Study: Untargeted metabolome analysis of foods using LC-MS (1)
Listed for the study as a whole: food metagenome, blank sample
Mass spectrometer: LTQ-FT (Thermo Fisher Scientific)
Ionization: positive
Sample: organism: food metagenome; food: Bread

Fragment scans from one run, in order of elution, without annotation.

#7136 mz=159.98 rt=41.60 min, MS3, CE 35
strong (>30%): 131.9638 142.0375
medium (5-30%): 117.9196

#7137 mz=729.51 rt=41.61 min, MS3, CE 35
strong (>30%): 410.3356 476.4555 582.4343 694.5923 711.4857 712.6317
medium (5-30%): 279.1314 349.3440 368.2661 382.4266 393.0581 422.2599 459.3511 467.4413 564.3056 575.4465 583.7416 695.4866

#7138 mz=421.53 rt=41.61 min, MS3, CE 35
strong (>30%): 336.6685 393.1219
medium (5-30%): 320.4124 337.3580 339.2658 365.3543
weak (<5%): 375.9793 382.1210

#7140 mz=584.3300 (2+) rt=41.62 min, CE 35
strong (>30%): 421.7928 476.4083 478.2617 672.5536 729.5165 830.5889
medium (5-30%): 320.1633 393.2427 421.1432 422.4138 471.2761 477.5764 673.6135 674.4570 730.5710 831.7181 842.5856 887.5681

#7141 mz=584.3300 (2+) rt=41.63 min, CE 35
strong (>30%): 421.2595 422.0096 476.3307 478.3105 672.5153 673.6285 729.5059 730.5001 830.5707
medium (5-30%): 320.1648 393.0659 471.4067 477.6268 674.4489 831.5705 842.5967 887.5547 888.5413

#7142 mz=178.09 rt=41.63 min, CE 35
strong (>30%): 160.0062

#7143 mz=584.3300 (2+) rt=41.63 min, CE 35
strong (>30%): 320.1771 422.0166 476.3583 478.2306 672.4861 729.5206 730.5234 830.5652
medium (5-30%): 393.0558 421.1041 471.4629 477.5240 479.1785 673.4941 674.3481 831.5676 842.5532 887.5963

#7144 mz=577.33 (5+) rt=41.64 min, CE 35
strong (>30%): 734.6907
medium (5-30%): 568.3011 658.8583 692.8271 728.6857 733.8559 772.4310 783.5416 1941.0004 1944.8099 1975.4011 1987.9598 1998.2937
weak (<5%): 551.3956 569.3480 652.7501 688.3913 1956.9044

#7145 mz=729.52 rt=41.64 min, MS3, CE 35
strong (>30%): 410.3068 711.4778
medium (5-30%): 393.1765 411.2419 422.4734 459.4344 467.4417 475.7725 476.6507 563.7680 575.2919 582.5958 667.0609 677.4684 694.5042 695.5417 712.5058 717.2003

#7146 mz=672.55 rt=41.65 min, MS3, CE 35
strong (>30%): 353.3604 525.3118 585.4731 638.4641 655.4996
medium (5-30%): 320.1354 327.7454 393.4680 410.2674 459.4744 476.3546 477.6799 498.3917 529.6380 610.0252 610.7231 637.4894 654.4178

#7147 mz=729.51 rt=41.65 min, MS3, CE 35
strong (>30%): 410.2287 582.5127 711.6381 712.5219
medium (5-30%): 382.2978 393.2540 405.1663 411.4236 422.2593 450.4879 467.6125 476.4061 583.6452 667.2906 693.5361 694.4198 695.4295 713.6185

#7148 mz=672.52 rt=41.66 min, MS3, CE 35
strong (>30%): 336.4590 353.2820 410.3133 459.3600 476.2214 525.4081 585.2366 638.6434
medium (5-30%): 223.2808 249.2345 370.4034 541.6093 620.3759 621.3637 639.3505 654.6408 655.5613 656.2785

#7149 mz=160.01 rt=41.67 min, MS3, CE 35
strong (>30%): 132.0100 142.0562
medium (5-30%): 118.0304

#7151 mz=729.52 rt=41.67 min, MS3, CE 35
strong (>30%): 368.4187 410.4682 467.2462 476.3822 582.4590 694.4644 695.4360 711.4256 712.4372
medium (5-30%): 382.3763 393.3303 409.8519 411.3594 422.2485 450.4579 563.6415 564.3621 575.4125

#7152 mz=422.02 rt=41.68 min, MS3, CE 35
strong (>30%): 336.8756
medium (5-30%): 337.8869 365.3734 393.2621
weak (<5%): 175.2430 320.0227 326.2173 367.9962 376.3440 394.1333 398.8456 411.5005 413.6280

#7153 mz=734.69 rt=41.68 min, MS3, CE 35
strong (>30%): 691.1531 696.8609 701.5346 710.8798 719.9788 725.2495
medium (5-30%): 581.8617 613.4169 663.4944 668.2153 677.5982 685.4615 694.2806 700.7065 705.7713 713.7819 722.9097 725.9749

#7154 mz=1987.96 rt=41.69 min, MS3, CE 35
strong (>30%): 1887.6321 1902.4263 1906.8970 1917.2288 1917.9167 1942.8667 1945.5603 1960.0681 1970.6829
medium (5-30%): 1874.6147 1892.4702 1904.6409 1924.6116 1935.6907 1973.7209 1979.3137 1980.5696 1984.2200

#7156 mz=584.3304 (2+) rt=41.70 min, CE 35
strong (>30%): 421.5082 476.3829 478.1688 672.5171 729.4883 830.5641
medium (5-30%): 320.2603 393.1216 422.4060 471.3788 566.2823 646.2374 673.4974 674.3645 730.5589 831.4907 842.6000 887.5978

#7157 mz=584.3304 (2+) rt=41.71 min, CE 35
strong (>30%): 421.9678 476.3387 478.2612 672.4763 729.5428 830.5456
medium (5-30%): 320.1503 393.0735 421.0642 471.5141 477.4995 479.2252 673.4842 674.3389 730.5216 831.5792 842.5281 887.5115

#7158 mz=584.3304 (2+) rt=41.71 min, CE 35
strong (>30%): 421.9559 476.3494 478.2676 672.4617 673.5834 729.5431 730.5255 830.4855
medium (5-30%): 320.1826 393.0436 421.0980 471.4828 477.5107 674.3867 831.5518 842.5478 843.6651 887.4980

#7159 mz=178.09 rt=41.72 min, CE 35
strong (>30%): 160.0953

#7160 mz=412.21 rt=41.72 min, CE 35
strong (>30%): 394.2032
medium (5-30%): 183.9553
weak (<5%): 125.0991

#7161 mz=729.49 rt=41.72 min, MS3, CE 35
strong (>30%): 410.3085 711.4609 712.4536
medium (5-30%): 254.0280 368.1374 382.5215 393.2538 411.2033 459.4524 467.3479 476.4591 564.4059 575.4059 582.4557 669.5311 694.7798 695.5199 713.6898

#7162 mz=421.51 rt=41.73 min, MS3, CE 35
strong (>30%): 336.7915 393.1581
medium (5-30%): 339.2267 365.2177 412.8021
weak (<5%): 213.0464 280.0731 289.6763 308.4781 318.2013 337.6289 375.2841 376.2675 398.9598 410.0732

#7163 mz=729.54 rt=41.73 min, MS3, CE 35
strong (>30%): 410.3152 582.5690 711.6288 712.5482
medium (5-30%): 254.0690 368.1395 382.2703 393.3253 407.3074 411.4165 467.7144 476.3633 477.4233 581.8318 669.5622 677.4927 694.6721 695.4009

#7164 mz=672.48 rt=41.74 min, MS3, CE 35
strong (>30%): 353.2654 525.4700 585.5823 586.4379 638.5143 654.4474 655.6469
medium (5-30%): 311.3133 325.6660 336.2010 410.1369 428.4926 459.3474 541.4167 567.9703 575.3387 610.3461 639.2912

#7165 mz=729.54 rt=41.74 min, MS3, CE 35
strong (>30%): 410.3569 467.3109 476.3931 582.5396 694.4619 711.4299 712.4976
medium (5-30%): 254.0972 311.2374 382.3628 411.3797 425.4121 459.3560 499.4731 581.0858 667.6320 695.4305 713.3454

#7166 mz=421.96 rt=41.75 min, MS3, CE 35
strong (>30%): 336.7552 337.3743
medium (5-30%): 365.3841 393.0235
weak (<5%): 263.1156 307.6941 320.0213 339.5717 348.2665 363.2546 367.1495 394.2364 413.1607

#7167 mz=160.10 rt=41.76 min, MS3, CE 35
strong (>30%): 131.9578 141.9315
medium (5-30%): 118.0083

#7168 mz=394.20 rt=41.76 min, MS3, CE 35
strong (>30%): 211.1797 335.1125
medium (5-30%): 154.8879 174.9554
weak (<5%): 124.8591 163.3887 180.5297 181.1565 184.0882 194.4367 198.9998 262.8065 304.3186 317.1646 352.2745 376.1355

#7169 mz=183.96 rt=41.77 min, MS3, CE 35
strong (>30%): 85.9054

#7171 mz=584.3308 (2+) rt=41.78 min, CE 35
strong (>30%): 422.0131 476.3788 478.2631 672.5355 673.7210 729.5486 730.4917 830.5577
medium (5-30%): 320.2030 393.0884 421.1133 471.3876 477.5443 479.2853 674.4378 831.6367 842.6082 887.6371

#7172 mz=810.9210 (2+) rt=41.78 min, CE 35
strong (>30%): 561.4091 589.3991 661.8364 678.0436 773.5010 774.8400 784.9526 792.2434 798.5030 801.6895 862.4879 865.8746 902.7368 938.2960 986.6844 1026.7427 1135.8785 1142.1804

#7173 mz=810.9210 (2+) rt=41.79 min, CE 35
strong (>30%): 769.0499 784.1310
medium (5-30%): 729.7851 775.0038 785.3533 792.9127 793.5434 797.5518
weak (<5%): 730.5157 770.8253 779.7321 789.2289 790.1657 791.3402 796.5385 879.9161 980.4573 1038.5798

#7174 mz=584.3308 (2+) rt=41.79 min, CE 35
strong (>30%): 320.1617 393.0932 421.1262 421.9863 476.3603 478.2848 672.5289 674.4006 729.4651 730.5229 830.5602 831.6071
medium (5-30%): 477.4945 673.4752 731.6195 842.5256 887.5001 888.6138

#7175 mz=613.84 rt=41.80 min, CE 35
strong (>30%): 545.5070
medium (5-30%): 479.8015 509.3921 531.3081 532.1578 540.0739 570.9450 577.3083 578.2051 579.5645 589.7078 595.7034 596.5043 598.2139 599.3297 602.8781 603.8868 604.7758

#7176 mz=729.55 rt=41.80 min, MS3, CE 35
strong (>30%): 410.3887 476.3947 582.5632 711.5005 712.5510
medium (5-30%): 265.5918 336.1850 368.3741 393.4111 439.3427 450.3569 459.1973 540.5160 564.4320 666.6368 694.7513 695.4723 713.6874

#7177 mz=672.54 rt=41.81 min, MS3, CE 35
strong (>30%): 311.2425 336.3191 353.3472 354.3710 476.3747 525.6066 585.4178 654.5310 655.4153
medium (5-30%): 370.2484 382.5019 393.4479 496.4536 526.6151 568.3950 586.4637 611.4362 638.1956

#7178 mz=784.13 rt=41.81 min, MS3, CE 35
strong (>30%): 382.3417 511.1954 529.1748 725.3710 729.5329 774.9586 775.7924
medium (5-30%): 271.2382 372.2355 400.1667 476.3754 530.2631 624.5886 653.0194 672.5462 726.3033 730.4420 766.4092

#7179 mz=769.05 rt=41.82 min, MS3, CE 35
strong (>30%): 499.3099 695.2431 729.5403 760.5024
medium (5-30%): 259.1384 370.2806 371.2040 476.3373 482.0958 500.3977 575.3980 596.2055 609.4437 630.9129 638.1226 672.5984 696.7054 730.5971

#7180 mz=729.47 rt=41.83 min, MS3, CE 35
strong (>30%): 410.3595 582.4694 711.4403 712.4888
medium (5-30%): 254.1348 368.1215 382.4547 411.2103 427.6034 439.3751 467.2490 476.4518 576.7220 596.4821 673.8860 695.2045 695.8984 713.6743

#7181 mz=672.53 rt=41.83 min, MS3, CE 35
strong (>30%): 311.3518 353.3802 354.1205 393.5446 459.5909 525.4971 585.5960 654.3762 655.4006 656.3345
medium (5-30%): 336.3239 428.4178 498.3875 507.4566 539.1747 565.5095 599.5691 639.6451

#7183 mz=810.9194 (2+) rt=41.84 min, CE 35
strong (>30%): 634.6924 683.4708 697.4824 742.7550 780.6467 790.2228 795.1909 799.5392 833.3983 844.9814 862.3360 910.3872 923.6768 948.6221 978.1569 979.2364 1099.8405 1213.1833

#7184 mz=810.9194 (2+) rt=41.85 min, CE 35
strong (>30%): 784.1434
medium (5-30%): 768.9182 769.5696 775.0579 793.1039
weak (<5%): 729.7102 730.4289 778.5189 785.1711 787.8478 790.1732 796.9322 978.3964 1038.7056 1167.8894

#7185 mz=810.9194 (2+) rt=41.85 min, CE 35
strong (>30%): 784.4689
medium (5-30%): 769.4305 775.2529 793.4957
weak (<5%): 729.8675 730.7233 776.0245 786.1221 792.8502 798.1943 802.6345 1038.7627

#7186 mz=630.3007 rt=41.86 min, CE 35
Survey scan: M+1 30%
strong (>30%): 576.2968 612.3247
medium (5-30%): 451.3857 546.3401 594.3177 617.9432
weak (<5%): 411.3865 430.3186 448.2954 468.3223 480.2180 534.3261 558.2266 595.8874 615.9771 616.6230 618.6118 619.4202

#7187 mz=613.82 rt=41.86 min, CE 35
strong (>30%): 531.4375 545.4625 589.8718 592.7922 596.4022 599.8520 601.4813
medium (5-30%): 498.4228 536.1970 538.2125 539.7070 549.5117 554.3937 573.6227 576.7715 588.2062 595.6191 599.0076

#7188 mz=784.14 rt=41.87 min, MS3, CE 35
strong (>30%): 529.1904 729.5392 775.1931
medium (5-30%): 289.2572 372.1253 382.1735 400.1218 476.3657 511.1581 520.0242 530.1995 624.6827 672.5793 692.6888 707.3063 725.3631 730.5048 766.2801

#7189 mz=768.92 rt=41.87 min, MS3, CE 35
strong (>30%): 370.2829 476.3105 672.6357 695.2083 729.5638
medium (5-30%): 371.2073 472.2953 478.4357 498.8604 499.4717 500.3364 622.5014 637.6675 689.2878 696.1375 730.4857 746.0201 760.4636

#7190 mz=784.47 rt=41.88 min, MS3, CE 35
strong (>30%): 729.5974 730.5370 766.9299 775.7529
medium (5-30%): 400.1083 466.3982 512.2968 528.8295 529.5266 624.5428 640.5488 722.9357 725.4948 726.3990 735.7759 761.6339 771.2353 774.9238

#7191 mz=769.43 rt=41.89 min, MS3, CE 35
strong (>30%): 370.1987 499.2108 672.5565 695.0592 729.4172
medium (5-30%): 259.2003 371.1343 476.3371 482.1621 500.2495 515.2554 520.1602 578.9433 610.1363 696.2845 726.0859 730.6609 760.9316

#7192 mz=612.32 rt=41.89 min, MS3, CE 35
strong (>30%): 451.2949 546.3735 576.4456 594.4300
medium (5-30%): 348.3868 412.4826 430.2371 448.4047 534.3568 558.2986 575.8093
weak (<5%): 177.0590 245.8516 291.2184 468.4498 480.4280 522.1985 601.5284

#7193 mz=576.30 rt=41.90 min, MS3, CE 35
strong (>30%): 373.3415 400.3185 451.4338 558.4560
medium (5-30%): 176.8555 204.0248 382.5585 399.6472 412.5827 430.3336
weak (<5%): 180.2168 248.3264 250.3792 277.3287

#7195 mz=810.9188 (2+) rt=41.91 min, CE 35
strong (>30%): 769.0034 784.0154
medium (5-30%): 792.9683 977.9731 978.7374
weak (<5%): 729.9270 770.0123 774.9529 785.1694 789.5904 792.2721 857.4897 859.2806 925.0844 945.0315 1038.7142 1167.7062 1247.8262

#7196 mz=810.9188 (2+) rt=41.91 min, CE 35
strong (>30%): 784.1954
medium (5-30%): 769.1484 774.9733 793.1418
weak (<5%): 729.9360 767.4996 785.2993 889.4230 905.6880 978.5557 1038.5437 1167.8036

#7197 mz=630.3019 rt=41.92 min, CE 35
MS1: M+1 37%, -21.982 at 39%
strong (>30%): 576.3685 612.3082
medium (5-30%): 546.3366 594.2480
weak (<5%): 366.2157 430.3751 448.1707 451.3920 468.2971 534.2792 545.7331 558.2830 586.3893 613.2072 615.9688 617.0359 619.1028 620.3178

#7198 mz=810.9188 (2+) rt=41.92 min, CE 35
strong (>30%): 784.4928
medium (5-30%): 730.2373 769.4666 770.1635 775.6128 793.5853
weak (<5%): 768.8497 774.9702 790.7188 792.9438 797.3745 798.5421 980.1957 1039.6044

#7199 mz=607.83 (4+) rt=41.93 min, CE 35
strong (>30%): 706.6661
medium (5-30%): 471.5558 474.2200 499.8868 508.8763 646.3141 652.3492 685.3131 707.5463 716.2369 722.0023 728.0615 806.5157 807.1777 1941.3567 1971.1639 1979.0475
weak (<5%): 899.4111

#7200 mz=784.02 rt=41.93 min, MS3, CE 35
strong (>30%): 511.3380 529.2448 729.6105
medium (5-30%): 271.4868 382.1927 400.1797 483.7585 624.4408 637.9155 652.8766 672.5111 676.8326 707.3929 714.6194 761.1787 766.4558 774.6113 775.2199

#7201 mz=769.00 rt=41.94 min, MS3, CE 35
strong (>30%): 259.1144 370.1774 498.9669 520.1337 695.3889 729.5329 760.7237
medium (5-30%): 433.4796 609.3887 746.9924
